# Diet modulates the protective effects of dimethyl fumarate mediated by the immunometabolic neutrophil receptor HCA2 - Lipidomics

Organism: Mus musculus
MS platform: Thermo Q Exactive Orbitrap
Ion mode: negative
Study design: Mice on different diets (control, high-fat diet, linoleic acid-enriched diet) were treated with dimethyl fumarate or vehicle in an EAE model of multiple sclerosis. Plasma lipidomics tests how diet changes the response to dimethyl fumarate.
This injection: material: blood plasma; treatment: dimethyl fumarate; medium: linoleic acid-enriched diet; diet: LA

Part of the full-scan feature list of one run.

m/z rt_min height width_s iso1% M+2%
498.289 1.57 5.1e5 16 44 -
300.005 1.57 4.8e5 43 17 -
687.072 1.57 2.5e5 24 - -
709.055 1.57 2.4e5 26 31 -
665.089 1.57 2.3e5 29 - -
649.120 1.57 2.1e5 29 - -
747.008 1.57 1.9e5 16 - -
453.285 1.57 1.9e5 10 - -
731.036 1.57 1.7e5 25 - -
768.995 1.57 1.5e5 10 - -
403.270 1.57 1.4e5 10 - -
681.058 1.57 1.3e5 30 - -
753.021 1.57 1.1e5 16 - -
711.144 1.57 1.0e5 13 - -
1032.076 1.57 9.4e4 20 - -
346.055 1.57 8.2e4 30 - -
1023.129 1.57 6.6e4 13 - -
353.233 1.57 6.5e4 23 - -
339.217 1.57 5.8e4 29 - -
256.015 1.57 5.3e4 16 - -
267.160 1.60 7.4e5 13 14 -
497.167 1.60 6.4e5 16 28 -
341.999 1.60 4.5e5 40 - -
365.023 1.60 4.0e5 13 - -
405.264 1.60 1.5e5 10 - -
367.020 1.60 1.4e5 10 - -
658.068 1.60 1.3e5 32 - -
498.930 1.60 1.2e5 10 - -
323.222 1.60 9.2e4 23 - -
740.993 1.60 6.1e4 25 - -
315.041 1.65 7.9e5 50 - -
309.040 1.65 2.4e5 10 - -
419.078 1.65 1.5e5 13 - -
438.213 1.65 1.0e5 10 - -
1054.059 1.65 8.1e4 16 - -
737.048 1.65 7.7e4 17 - -
341.233 1.65 7.5e4 16 - -
395.243 1.70 3.5e5 12 21 -
491.337 1.70 2.9e5 13 35 -
313.238 1.70 2.7e5 24 - -
431.220 1.70 1.9e5 10 - -
309.171 1.70 1.1e5 12 - -
269.176 1.70 7.1e4 20 - -
263.165 1.70 6.6e4 17 - -
650.123 1.70 5.7e4 17 - -
705.040 1.70 4.5e4 32 - -
311.222 1.74 1.7e5 27 - -
761.354 1.74 1.4e5 13 - -
306.174 1.74 6.4e4 10 - -
325.238 1.74 5.6e4 18 - -
387.275 1.74 5.2e4 19 - -
420.218 1.77 3.9e5 14 24 -
349.238 1.77 2.2e5 10 - -
281.175 1.77 1.0e5 16 - -
267.114 1.77 9.9e4 10 - -
552.255 1.77 7.7e4 11 - -
718.003 1.77 6.0e4 30 - -
478.198 1.77 5.0e4 11 - -
1016.105 1.77 4.7e4 18 - -
358.032 1.77 3.6e4 19 - -
424.247 1.79 6.7e5 11 24 -
348.233 1.79 1.3e5 13 - -
528.294 1.79 1.2e5 8 - -
583.256 1.79 1.1e5 13 - -
680.049 1.79 8.6e4 43 - -
339.254 1.79 6.9e4 14 - -
345.999 1.82 1.5e5 43 - -
396.215 1.82 6.1e4 9 - -
1010.094 1.82 5.7e4 6 - -
355.248 1.82 4.9e4 17 - -
391.285 1.86 1.1e5 15 - -
337.238 1.86 6.4e4 18 - -
510.283 1.88 6.9e4 13 - -
343.062 1.88 6.4e4 8 - -
655.442 1.92 5.5e4 17 62 -
1076.038 1.92 3.6e4 15 - -
277.181 1.95 1.4e5 9 24 -
295.191 1.95 1.3e5 17 17 -
283.191 1.95 1.1e5 16 - -
403.065 1.95 8.8e4 13 - -
449.327 1.95 6.7e4 23 - -
687.318 1.95 6.3e4 11 45 -
377.106 1.95 4.4e4 11 - -
414.232 1.95 3.8e4 11 - -
762.980 1.95 3.5e4 13 - -
702.032 1.98 7.8e4 16 - -
724.015 1.98 4.2e4 19 - -
350.125 1.98 3.7e4 11 - -
297.153 2.01 7.0e5 13 16 5
377.269 2.04 8.6e4 9 42 -
485.069 2.08 2.0e5 11 25 9
297.207 2.08 7.7e4 13 - -
593.274 2.10 6.0e4 13 - -
351.181 2.10 5.3e4 11 - -
285.207 2.13 5.6e4 16 - -
688.998 2.13 5.3e4 27 - -
604.326 2.13 5.1e4 10 - -
610.315 2.16 1.5e5 12 - -
550.294 2.16 1.1e5 11 36 -
307.191 2.16 8.0e4 24 - -
